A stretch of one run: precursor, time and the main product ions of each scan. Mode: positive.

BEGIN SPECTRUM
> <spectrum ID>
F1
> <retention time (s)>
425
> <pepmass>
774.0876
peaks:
765.610 (999)
767.616 (219)
764.607 (165)
184.073 (110)
763.603 (53)
762.596 (43)
185.077 (34)
186.079 (34)
END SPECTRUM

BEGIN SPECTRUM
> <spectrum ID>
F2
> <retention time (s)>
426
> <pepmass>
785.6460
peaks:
725.509 (999)
601.517 (689)
726.511 (534)
765.604 (493)
184.073 (350)
579.533 (343)
602.517 (293)
146.982 (217)
580.536 (109)
767.615 (101)
764.600 (64)
762.605 (54)
763.612 (50)
END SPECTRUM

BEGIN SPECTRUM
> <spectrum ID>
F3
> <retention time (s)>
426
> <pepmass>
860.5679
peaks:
785.589 (999)
784.585 (537)
860.578 (181)
726.508 (172)
602.520 (95)
725.513 (84)
184.074 (55)
601.512 (52)
580.541 (45)
765.611 (41)
579.536 (33)
END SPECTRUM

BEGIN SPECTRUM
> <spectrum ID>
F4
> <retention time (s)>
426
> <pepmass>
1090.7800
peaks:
1090.783 (999)
862.633 (580)
184.074 (101)
785.588 (68)
784.585 (34)
860.578 (27)
762.607 (25)
END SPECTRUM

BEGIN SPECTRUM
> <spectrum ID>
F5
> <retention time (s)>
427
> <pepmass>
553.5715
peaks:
535.526 (999)
265.272 (465)
264.269 (452)
517.517 (160)
283.283 (78)
282.279 (69)
252.269 (50)
253.272 (47)
505.517 (46)
END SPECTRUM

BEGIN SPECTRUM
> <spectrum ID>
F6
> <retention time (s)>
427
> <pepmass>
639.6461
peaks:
535.527 (999)
265.272 (562)
264.269 (482)
610.587 (189)
283.274 (142)
517.515 (123)
553.537 (102)
284.267 (73)
282.281 (71)
312.297 (61)
311.292 (61)
253.271 (55)
252.267 (51)
534.524 (46)
88.114 (37)
END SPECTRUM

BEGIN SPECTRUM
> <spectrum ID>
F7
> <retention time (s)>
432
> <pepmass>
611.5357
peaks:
605.317 (999)
279.115 (768)
611.539 (419)
223.052 (370)
271.206 (221)
335.177 (166)
297.125 (130)
343.086 (118)
215.143 (106)
493.191 (98)
241.062 (90)
361.099 (86)
305.036 (67)
549.254 (61)
307.299 (55)
147.117 (47)
437.128 (47)
417.163 (47)
159.080 (47)
243.176 (44)
213.163 (44)
287.024 (38)
225.068 (36)
399.148 (34)
END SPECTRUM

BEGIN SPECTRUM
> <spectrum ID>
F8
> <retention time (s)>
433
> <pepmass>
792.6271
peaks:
792.619 (999)
651.536 (454)
637.556 (211)
387.291 (101)
778.574 (98)
184.074 (90)
185.077 (40)
186.078 (40)
392.293 (35)
734.570 (15)
END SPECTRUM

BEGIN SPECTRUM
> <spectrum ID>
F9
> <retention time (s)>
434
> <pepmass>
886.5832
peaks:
794.573 (999)
653.545 (823)
792.622 (738)
651.536 (310)
827.550 (43)
605.544 (40)
703.559 (35)
END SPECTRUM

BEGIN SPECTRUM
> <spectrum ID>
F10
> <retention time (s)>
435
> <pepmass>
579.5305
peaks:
515.407 (999)
579.534 (905)
329.214 (430)
143.016 (308)
532.442 (220)
301.141 (61)
347.231 (50)
161.028 (40)
END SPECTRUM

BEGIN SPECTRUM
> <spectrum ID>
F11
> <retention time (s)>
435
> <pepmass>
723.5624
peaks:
582.541 (999)
723.562 (820)
579.532 (344)
658.538 (297)
580.539 (240)
339.290 (203)
581.537 (180)
515.412 (177)
641.511 (109)
623.501 (59)
359.257 (51)
329.215 (39)
532.439 (38)
285.220 (36)
337.271 (30)
END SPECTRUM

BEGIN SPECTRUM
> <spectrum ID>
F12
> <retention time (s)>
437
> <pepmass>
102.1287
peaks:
102.129 (999)
60.048 (858)
60.084 (334)
58.071 (32)
END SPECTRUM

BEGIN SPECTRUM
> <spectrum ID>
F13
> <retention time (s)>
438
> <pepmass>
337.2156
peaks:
301.141 (999)
59.063 (977)
149.023 (605)
337.211 (67)
279.166 (37)
END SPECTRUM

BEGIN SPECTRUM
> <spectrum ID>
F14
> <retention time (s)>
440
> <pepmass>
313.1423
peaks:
149.024 (999)
91.057 (507)
205.084 (118)
205.102 (79)
239.073 (51)
57.072 (42)
121.024 (36)
65.042 (36)
END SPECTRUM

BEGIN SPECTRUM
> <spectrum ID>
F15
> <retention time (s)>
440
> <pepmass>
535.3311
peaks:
535.333 (999)
449.340 (355)
149.023 (168)
313.264 (129)
366.274 (111)
265.279 (109)
366.255 (104)
264.273 (99)
291.116 (50)
313.154 (46)
205.090 (34)
449.463 (31)
294.198 (25)
517.538 (25)
479.267 (24)
241.115 (23)
147.114 (20)
313.337 (20)
147.119 (18)
57.071 (17)
205.081 (16)
199.072 (16)
161.131 (14)
145.078 (13)
282.182 (12)
235.067 (11)
END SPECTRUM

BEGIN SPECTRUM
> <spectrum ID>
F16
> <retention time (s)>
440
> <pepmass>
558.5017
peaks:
535.331 (999)
523.473 (500)
449.339 (266)
285.244 (236)
313.276 (214)
558.506 (98)
541.398 (75)
535.536 (67)
149.025 (62)
265.270 (59)
264.275 (53)
366.253 (53)
235.053 (49)
291.111 (49)
535.511 (47)
541.419 (36)
366.274 (36)
END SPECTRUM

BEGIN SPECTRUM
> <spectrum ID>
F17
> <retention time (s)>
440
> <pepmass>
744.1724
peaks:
264.269 (999)
548.540 (477)
282.280 (142)
252.268 (112)
530.529 (60)
566.551 (42)
END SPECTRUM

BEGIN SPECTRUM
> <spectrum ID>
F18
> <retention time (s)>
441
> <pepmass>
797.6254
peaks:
655.565 (999)
656.568 (800)
END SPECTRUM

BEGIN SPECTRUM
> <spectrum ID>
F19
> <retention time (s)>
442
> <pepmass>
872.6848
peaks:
805.677 (999)
818.566 (539)
814.629 (299)
184.073 (138)
872.679 (118)
760.590 (110)
677.548 (65)
775.533 (41)
END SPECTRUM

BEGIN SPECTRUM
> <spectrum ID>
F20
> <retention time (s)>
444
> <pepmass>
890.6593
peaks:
890.663 (999)
840.647 (520)
184.074 (182)
831.693 (84)
655.563 (54)
840.561 (24)
END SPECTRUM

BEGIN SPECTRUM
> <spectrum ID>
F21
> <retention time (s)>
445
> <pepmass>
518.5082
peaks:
151.097 (999)
518.509 (440)
159.066 (124)
381.294 (81)
381.310 (81)
227.132 (42)
89.064 (36)
END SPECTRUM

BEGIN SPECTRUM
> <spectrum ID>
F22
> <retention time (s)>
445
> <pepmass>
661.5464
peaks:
313.274 (999)
658.537 (536)
623.501 (363)
385.273 (200)
641.511 (166)
661.548 (128)
311.238 (76)
293.227 (61)
314.277 (49)
315.282 (34)
END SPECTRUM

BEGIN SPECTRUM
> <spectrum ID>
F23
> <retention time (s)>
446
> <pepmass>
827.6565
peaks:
802.631 (999)
184.073 (174)
699.571 (36)
679.468 (30)
END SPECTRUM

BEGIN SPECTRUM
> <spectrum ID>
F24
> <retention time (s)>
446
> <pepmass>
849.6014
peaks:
802.631 (999)
827.581 (702)
849.595 (255)
784.536 (63)
184.073 (44)
699.566 (39)
768.587 (32)
END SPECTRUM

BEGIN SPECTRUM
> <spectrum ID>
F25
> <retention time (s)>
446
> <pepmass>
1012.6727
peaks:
1012.673 (999)
802.631 (452)
827.577 (286)
849.595 (228)
953.603 (72)
827.664 (67)
829.614 (60)
784.526 (29)
762.600 (21)
184.072 (20)
768.583 (18)
791.626 (16)
644.587 (15)
END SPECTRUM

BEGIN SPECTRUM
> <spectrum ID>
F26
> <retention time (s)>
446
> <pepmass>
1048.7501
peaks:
1012.673 (999)
802.628 (251)
990.690 (197)
827.588 (163)
953.592 (132)
849.597 (105)
829.604 (91)
1048.741 (75)
END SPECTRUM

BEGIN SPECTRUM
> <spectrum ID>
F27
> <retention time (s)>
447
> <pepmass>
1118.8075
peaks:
1118.812 (999)
1012.676 (383)
990.698 (159)
802.629 (85)
1048.742 (62)
184.073 (58)
827.578 (53)
849.595 (41)
953.606 (40)
829.611 (28)
END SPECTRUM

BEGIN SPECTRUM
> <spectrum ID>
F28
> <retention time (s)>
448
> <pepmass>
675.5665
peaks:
639.497 (999)
675.567 (804)
59.063 (371)
665.502 (149)
END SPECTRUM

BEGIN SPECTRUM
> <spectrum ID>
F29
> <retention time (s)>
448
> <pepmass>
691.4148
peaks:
684.557 (999)
339.290 (749)
413.265 (399)
667.532 (212)
385.274 (148)
649.518 (145)
301.142 (140)
691.421 (107)
311.237 (69)
293.227 (49)
675.568 (33)
END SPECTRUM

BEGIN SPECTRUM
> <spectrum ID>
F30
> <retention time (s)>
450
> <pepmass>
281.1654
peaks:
151.029 (999)
150.027 (807)
149.024 (487)
207.093 (104)
281.163 (95)
121.030 (55)
206.093 (49)
122.032 (46)
END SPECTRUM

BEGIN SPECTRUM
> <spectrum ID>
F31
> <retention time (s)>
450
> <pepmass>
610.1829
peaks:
610.184 (999)
574.556 (648)
262.253 (458)
355.070 (429)
575.503 (243)
313.273 (182)
337.274 (158)
592.566 (127)
556.543 (85)
299.060 (71)
280.264 (66)
239.095 (62)
285.007 (60)
250.252 (43)
415.035 (38)
221.083 (35)
339.288 (24)
577.126 (23)
593.512 (23)
418.993 (22)
544.545 (22)
281.054 (21)
400.984 (21)
END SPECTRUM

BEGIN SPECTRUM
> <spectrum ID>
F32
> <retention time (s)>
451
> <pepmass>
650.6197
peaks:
617.515 (999)
650.620 (672)
313.275 (260)
59.063 (186)
287.237 (161)
610.186 (124)
599.503 (83)
269.227 (72)
574.561 (47)
361.276 (46)
575.508 (32)
203.179 (30)
END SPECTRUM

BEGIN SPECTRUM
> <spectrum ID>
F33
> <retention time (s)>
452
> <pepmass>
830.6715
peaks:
748.619 (999)
770.597 (521)
818.542 (380)
818.657 (296)
760.591 (180)
762.604 (154)
184.073 (147)
772.626 (121)
711.532 (86)
748.531 (70)
629.552 (48)
818.604 (44)
END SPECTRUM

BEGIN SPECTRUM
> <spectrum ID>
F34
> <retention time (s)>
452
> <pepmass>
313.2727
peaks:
149.024 (999)
313.277 (691)
91.057 (530)
205.086 (148)
57.075 (130)
121.023 (85)
59.060 (79)
57.036 (68)
142.086 (61)
123.121 (57)
205.101 (55)
71.089 (53)
95.084 (38)
END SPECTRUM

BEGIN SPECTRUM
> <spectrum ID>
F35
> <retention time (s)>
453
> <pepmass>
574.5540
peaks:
550.628 (999)
574.554 (469)
262.255 (242)
264.270 (149)
534.522 (141)
552.639 (131)
279.159 (107)
391.285 (58)
149.024 (55)
556.541 (37)
205.086 (34)
552.535 (31)
END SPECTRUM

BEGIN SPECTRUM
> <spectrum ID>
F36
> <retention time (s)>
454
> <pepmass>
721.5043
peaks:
721.507 (999)
663.457 (134)
495.268 (132)
551.332 (125)
607.394 (121)
59.064 (77)
439.205 (39)
719.208 (17)
580.535 (10)
383.143 (10)
END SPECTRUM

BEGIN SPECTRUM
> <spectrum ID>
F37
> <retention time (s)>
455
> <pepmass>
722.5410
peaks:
660.558 (999)
339.291 (966)
59.064 (554)
643.531 (528)
625.520 (329)
361.275 (226)
663.448 (219)
287.239 (153)
269.226 (94)
720.212 (86)
607.393 (62)
203.179 (51)
END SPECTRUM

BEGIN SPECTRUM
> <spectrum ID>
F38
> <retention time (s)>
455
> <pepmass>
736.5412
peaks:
722.511 (999)
733.584 (132)
733.512 (67)
184.073 (44)
592.573 (42)
660.562 (31)
END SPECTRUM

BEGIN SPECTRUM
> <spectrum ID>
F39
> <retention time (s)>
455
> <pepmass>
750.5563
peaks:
750.559 (999)
722.513 (194)
88.114 (104)
736.563 (102)
733.576 (30)
184.074 (11)
733.504 (10)
592.575 (8)
748.171 (7)
663.447 (6)
END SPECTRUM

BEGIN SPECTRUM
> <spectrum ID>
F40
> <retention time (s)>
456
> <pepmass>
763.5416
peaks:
750.560 (999)
184.073 (131)
722.507 (90)
736.563 (51)
END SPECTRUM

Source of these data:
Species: Mus musculus
This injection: time: 1 year old; material: retinal tissue; genotype: wild type
Study: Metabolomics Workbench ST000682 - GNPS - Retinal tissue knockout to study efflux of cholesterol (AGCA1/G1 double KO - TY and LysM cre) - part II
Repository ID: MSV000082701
